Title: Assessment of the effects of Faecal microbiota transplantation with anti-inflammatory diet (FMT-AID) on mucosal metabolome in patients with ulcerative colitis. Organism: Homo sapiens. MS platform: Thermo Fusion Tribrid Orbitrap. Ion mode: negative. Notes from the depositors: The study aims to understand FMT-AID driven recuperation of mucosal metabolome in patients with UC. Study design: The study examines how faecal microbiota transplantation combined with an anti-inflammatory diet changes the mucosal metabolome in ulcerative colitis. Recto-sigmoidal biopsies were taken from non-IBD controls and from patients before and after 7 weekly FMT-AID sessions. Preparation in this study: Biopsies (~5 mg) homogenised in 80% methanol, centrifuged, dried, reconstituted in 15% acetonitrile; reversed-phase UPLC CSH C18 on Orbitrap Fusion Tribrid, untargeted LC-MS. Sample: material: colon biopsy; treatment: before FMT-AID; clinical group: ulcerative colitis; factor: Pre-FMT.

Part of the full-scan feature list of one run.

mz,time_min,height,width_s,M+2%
449.149,11.54,1.4e4,9,-
369.205,11.54,1.3e4,7,-
116.914,11.54,7.8e3,20,-
439.283,11.57,7.9e4,9,-
277.217,11.57,2.4e4,9,-
377.143,11.57,2.4e4,9,-
660.350,11.57,1.9e4,7,-
347.259,11.57,1.7e4,9,-
534.281,11.57,1.7e4,9,-
311.109,11.57,1.5e4,50,-
232.932,11.57,1.0e4,23,-
83.931,11.57,9.1e3,46,-
516.308,11.57,7.1e3,12,-
209.095,11.60,7.8e4,87,-
325.196,11.60,2.2e4,53,-
326.270,11.60,1.7e4,7,-
508.341,11.60,1.5e4,16,-
339.212,11.60,1.1e4,28,-
146.923,11.63,9.2e4,18,-
506.287,11.63,5.5e4,11,-
580.495,11.63,4.9e4,23,-
375.231,11.63,3.7e4,114,-
572.298,11.63,3.1e4,9,-
570.466,11.63,2.7e4,30,-
325.173,11.63,2.6e4,30,-
600.504,11.63,1.9e4,25,-
369.174,11.63,1.9e4,27,-
342.199,11.63,1.7e4,105,-
575.482,11.63,1.6e4,23,-
325.248,11.63,1.6e4,114,-
265.157,11.63,1.5e4,44,-
401.246,11.63,1.4e4,105,-
415.226,11.63,1.4e4,112,-
568.257,11.63,1.3e4,7,-
530.325,11.63,1.2e4,11,-
507.315,11.63,1.2e4,68,-
353.179,11.63,1.2e4,57,-
657.332,11.63,9.9e3,18,-
483.296,11.63,9.0e3,18,-
769.504,11.63,8.4e3,16,-
550.352,11.66,5.0e4,11,-
669.460,11.66,3.8e4,20,-
472.246,11.66,3.2e4,41,-
455.248,11.66,1.8e4,36,-
155.002,11.66,1.5e4,53,-
744.564,11.66,1.5e4,27,-
525.326,11.66,1.5e4,43,-
512.314,11.66,1.3e4,37,-
527.305,11.66,1.1e4,30,-
483.306,11.66,1.1e4,21,-
159.947,11.66,8.1e3,9,-
370.296,11.69,4.6e4,9,-
328.183,11.69,3.6e4,43,-
666.441,11.69,2.1e4,20,-
455.142,11.69,1.9e4,28,-
311.160,11.69,1.8e4,39,-
325.175,11.69,1.8e4,27,-
500.278,11.69,1.4e4,28,-
605.443,11.69,1.3e4,16,-
324.172,11.69,7.9e3,9,-
453.232,11.72,8.1e4,39,-
447.135,11.72,7.8e4,123,-
328.162,11.72,6.8e4,43,-
562.224,11.72,5.0e4,9,-
299.149,11.72,4.8e4,50,-
580.362,11.72,3.3e4,12,-
443.248,11.72,3.3e4,11,-
365.140,11.72,2.5e4,34,-
360.268,11.72,2.3e4,11,-
429.286,11.72,1.8e4,9,-
597.485,11.72,1.3e4,23,-
433.236,11.72,1.2e4,37,-
283.137,11.72,1.2e4,41,-
295.138,11.72,1.1e4,59,-
145.087,11.72,9.3e3,36,-
592.257,11.74,7.6e4,12,-
393.172,11.74,7.5e4,30,-
598.274,11.74,3.5e4,16,-
660.245,11.74,2.8e4,14,-
441.127,11.74,1.9e4,27,-
557.335,11.74,1.4e4,36,-
312.973,11.74,1.2e4,59,-
506.325,11.74,1.1e4,14,-
469.227,11.74,1.0e4,34,-
355.195,11.74,1.0e4,48,-
610.230,11.74,8.6e3,11,-
210.098,11.74,8.5e3,12,-
353.143,11.77,9.7e4,11,-
492.310,11.77,4.8e4,14,-
548.297,11.77,4.3e4,16,-
407.188,11.77,3.5e4,30,-
494.325,11.77,3.2e4,14,-
515.305,11.77,2.5e4,46,-
462.318,11.77,2.5e4,11,-
341.180,11.77,1.6e4,53,-
541.321,11.77,1.6e4,37,-
610.268,11.77,1.2e4,11,-
621.306,11.77,1.1e4,30,-
538.330,11.77,9.0e3,32,-
366.250,11.80,4.0e4,14,-
